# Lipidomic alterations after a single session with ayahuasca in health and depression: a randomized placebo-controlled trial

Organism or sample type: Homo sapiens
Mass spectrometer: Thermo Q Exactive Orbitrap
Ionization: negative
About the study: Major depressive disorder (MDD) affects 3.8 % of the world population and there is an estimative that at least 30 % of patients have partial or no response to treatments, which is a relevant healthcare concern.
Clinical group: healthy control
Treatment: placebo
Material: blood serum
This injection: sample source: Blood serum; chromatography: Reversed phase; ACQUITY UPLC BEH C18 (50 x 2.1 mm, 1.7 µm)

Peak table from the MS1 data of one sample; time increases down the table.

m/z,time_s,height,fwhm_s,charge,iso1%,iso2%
497.315,448,7.4e4,20,-,-,-
418.912,448,7.3e4,4,-,-,-
591.280,449,3.1e5,5,1,55,47
417.095,449,1.9e5,8,-,-,-
331.176,449,1.4e5,18,-,-,-
531.284,449,1.2e5,7,-,-,-
159.975,449,9.2e4,8,-,-,-
163.040,449,8.9e4,30,-,-,-
375.293,449,8.6e4,14,-,-,-
145.087,449,8.5e4,93,-,-,-
425.053,449,8.4e4,5,-,-,-
487.289,449,7.1e4,6,-,-,-
421.300,450,1.1e5,10,-,-,-
185.028,450,1.1e5,12,-,-,-
245.103,450,1.0e5,19,-,-,-
125.043,450,8.8e4,24,-,-,-
155.005,450,8.4e4,8,-,-,-
176.981,450,8.0e4,7,-,-,-
319.034,450,7.2e4,9,-,-,-
209.004,450,7.1e4,15,-,-,-
415.234,451,1.4e5,5,-,-,-
542.300,451,1.1e5,7,-,-,-
408.870,451,9.7e4,24,-,-,-
389.182,451,8.6e4,19,-,-,-
285.207,451,8.2e4,15,-,-,-
217.108,451,7.4e4,7,-,-,-
407.265,451,1.2e5,18,-,-,-
300.081,451,9.8e4,38,-,-,-
597.256,451,9.8e4,18,-,-,-
542.320,451,8.7e4,8,-,-,-
413.220,451,7.8e4,19,-,-,-
419.229,451,7.4e4,7,-,-,-
259.119,452,1.0e5,32,-,-,-
173.045,452,9.0e4,21,-,-,-
327.254,452,8.0e4,5,-,-,-
267.233,453,8.4e4,13,-,-,-
227.092,453,7.7e4,5,-,-,-
146.972,454,1.3e5,15,-,-,-
217.017,454,1.1e5,28,-,-,-
141.012,454,2.5e5,21,-,-,-
140.913,454,9.8e4,29,-,-,-
476.985,454,9.3e4,10,-,-,-
171.066,454,9.1e4,13,-,-,-
122.033,454,8.9e4,44,-,-,-
274.962,455,8.1e4,7,-,-,-
508.813,455,7.4e4,5,-,-,-
188.898,457,1.8e5,21,-,-,-
168.030,457,7.7e4,32,-,-,-
230.028,457,7.6e4,13,-,-,-
146.960,457,1.2e5,22,-,-,-
364.928,457,7.6e4,16,-,-,-
433.955,458,1.1e5,21,-,-,-
221.999,459,8.6e4,7,-,-,-
125.043,459,8.2e4,9,-,-,-
259.155,459,7.6e4,11,-,-,-
149.061,460,7.9e4,20,-,-,-
371.170,460,7.1e4,10,-,-,-
125.900,461,9.6e4,13,-,-,-
175.097,461,9.1e4,62,-,-,-
249.150,461,8.5e4,33,-,-,-
131.061,461,7.1e4,12,-,-,-
146.972,462,1.2e5,10,-,-,-
360.017,462,9.5e4,5,-,-,-
251.148,462,8.8e4,14,-,-,-
316.925,462,8.6e4,15,-,-,-
229.108,463,9.1e4,15,-,-,-
156.951,463,7.7e4,10,-,-,-
233.979,464,8.8e4,26,-,-,-
435.861,464,8.0e4,32,-,-,-
459.260,464,7.5e4,4,-,-,-
224.023,465,9.3e4,24,-,-,-
241.181,465,8.5e4,17,-,-,-
396.146,465,7.9e4,18,-,-,-
294.179,465,7.6e4,16,-,-,-
572.805,465,8.3e4,23,-,-,-
204.026,465,7.8e4,5,-,-,-
389.181,465,7.2e4,8,-,-,-
216.988,466,1.0e5,24,-,-,-
403.197,466,9.7e4,11,-,-,-
319.034,466,9.3e4,25,-,-,-
345.155,466,8.0e4,18,-,-,-
410.162,466,8.0e4,18,-,-,-
359.208,466,7.0e4,17,-,-,-
141.011,467,2.6e5,18,-,-,-
328.959,467,2.6e5,158,-,-,-
330.956,467,1.2e5,62,-,-,-
229.144,467,1.1e5,19,-,-,-
237.950,468,9.0e4,23,-,-,-
334.993,468,8.3e4,12,-,-,-
407.187,468,7.4e4,7,-,-,-
223.028,468,7.1e4,12,-,-,-
276.943,468,1.1e5,27,-,-,-
165.041,468,7.9e4,28,-,-,-
246.994,469,1.0e5,21,-,-,-
603.251,469,7.6e4,4,-,-,-
403.233,469,7.5e4,8,-,-,-
236.953,470,1.2e5,20,-,-,-
372.865,470,1.0e5,16,-,-,-
429.212,470,8.4e4,4,-,-,-
303.145,470,7.9e4,4,-,-,-
